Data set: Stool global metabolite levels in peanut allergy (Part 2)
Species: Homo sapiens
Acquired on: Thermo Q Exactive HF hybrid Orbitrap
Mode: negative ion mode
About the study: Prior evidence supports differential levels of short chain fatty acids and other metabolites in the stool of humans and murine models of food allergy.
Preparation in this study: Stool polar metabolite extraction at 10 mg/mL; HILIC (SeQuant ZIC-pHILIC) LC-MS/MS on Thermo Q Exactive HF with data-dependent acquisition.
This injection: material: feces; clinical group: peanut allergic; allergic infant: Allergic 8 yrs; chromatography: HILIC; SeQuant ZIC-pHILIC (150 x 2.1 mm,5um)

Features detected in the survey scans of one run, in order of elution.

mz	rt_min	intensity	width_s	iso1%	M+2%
101.023	25.36	3.6e4	6	-	-
117.019	25.36	3.3e4	24	-	-
418.866	25.38	3.7e4	131	-	-
101.980	25.40	3.5e4	15	-	-
91.039	25.45	6.8e4	30	-	-
111.019	25.45	4.5e4	38	-	-
89.008	25.47	8.5e4	18	-	-
92.033	25.47	4.2e4	64	-	-
93.018	25.49	4.1e4	24	-	-
101.023	25.51	5.0e4	10	-	-
311.891	25.53	4.0e4	54	-	-
96.976	25.53	3.6e4	19	-	-
101.980	25.55	3.4e4	15	-	-
120.971	25.60	3.4e4	22	-	-
116.928	25.60	3.3e4	18	-	-
111.019	25.62	3.8e4	15	-	-
291.895	25.64	6.4e4	117	-	-
128.035	25.64	4.3e4	33	-	-
101.023	25.66	4.0e4	29	-	-
89.038	25.72	7.4e4	7	-	-
105.935	25.72	4.9e4	21	-	-
303.902	25.79	7.9e4	108	-	-
93.018	25.79	4.6e4	28	-	-
96.976	25.79	3.3e4	19	-	-
87.008	25.83	6.3e4	196	-	-
250.920	25.83	6.2e4	124	-	-
312.902	25.83	5.3e4	382	23	-
328.879	25.83	5.1e4	193	-	-
176.071	25.85	4.5e4	168	-	-
91.039	25.88	6.7e4	10	-	-
89.038	25.90	9.3e4	15	-	-
166.054	25.90	8.1e4	32	-	-
98.966	25.90	3.7e4	27	-	-
91.037	25.90	3.5e4	15	-	-
115.039	25.90	3.3e4	8	-	-
111.019	25.92	4.2e4	18	-	-
101.980	25.94	3.7e4	31	-	-
105.935	25.94	3.4e4	14	-	-
364.873	25.98	4.2e4	74	-	-
84.990	26.00	5.9e4	55	-	-
98.024	26.05	3.5e4	39	-	-
91.039	26.07	7.1e4	17	-	-
74.990	26.07	7.0e4	713	-	-
101.060	26.07	6.5e4	8	-	-
105.935	26.07	3.7e4	9	-	-
91.005	26.07	3.4e4	17	-	-
283.906	26.09	5.7e4	114	-	-
336.888	26.11	7.5e4	91	-	-
100.966	26.11	6.9e4	21	-	-
89.038	26.13	8.4e4	8	-	-
101.002	26.13	6.9e4	16	-	-
145.978	26.13	4.4e4	17	-	-
101.023	26.13	4.1e4	34	-	-
89.039	26.15	9.6e4	41	-	-
96.976	26.15	3.8e4	17	-	-
145.006	26.15	3.6e4	9	-	-
101.060	26.17	8.4e4	28	-	-
128.035	26.17	4.2e4	17	-	-
111.019	26.20	5.1e4	26	-	-
206.949	26.22	9.1e4	32	-	-
484.850	26.22	4.4e4	46	-	-
89.008	26.24	9.4e4	10	-	-
100.966	26.24	8.5e4	10	-	-
144.943	26.24	3.9e4	20	-	-
94.963	26.24	3.7e4	19	-	-
824.724	26.24	3.5e4	30	-	-
367.881	26.26	9.1e4	31	-	-
506.832	26.26	5.5e4	40	-	-
140.977	26.28	1.2e5	28	-	-
84.990	26.28	1.2e5	35	-	-
440.860	26.28	5.2e4	52	-	-
101.980	26.28	5.2e4	36	-	-
311.891	26.28	4.0e4	50	-	-
272.922	26.30	1.1e5	46	-	-
344.877	26.30	5.8e4	94	-	-
124.001	26.30	5.7e4	12	-	-
128.034	26.30	4.3e4	7	-	-
612.797	26.33	5.7e4	31	-	-
101.023	26.33	4.9e4	15	-	-
91.005	26.33	3.6e4	27	-	-
417.855	26.33	3.4e4	40	-	-
347.886	26.35	1.1e5	37	-	-
94.963	26.35	4.0e4	20	-	-
105.935	26.35	4.0e4	28	-	-
356.904	26.35	3.9e4	99	-	-
145.007	26.35	3.7e4	22	-	-
144.944	26.35	3.6e4	22	-	-
334.896	26.37	1.5e5	86	-	-
356.884	26.37	8.5e4	73	23	-
101.003	26.37	8.1e4	30	-	-
88.039	26.37	7.4e4	18	-	-
389.870	26.37	5.2e4	67	23	-
409.866	26.37	5.0e4	64	23	-
145.983	26.37	4.2e4	19	-	-
96.987	26.39	9.3e4	31	-	-
100.966	26.39	7.8e4	23	-	-
120.971	26.41	4.0e4	22	-	-
124.001	26.41	3.8e4	14	-	-
166.054	26.43	7.4e4	19	-	-
129.055	26.43	5.3e4	21	-	-
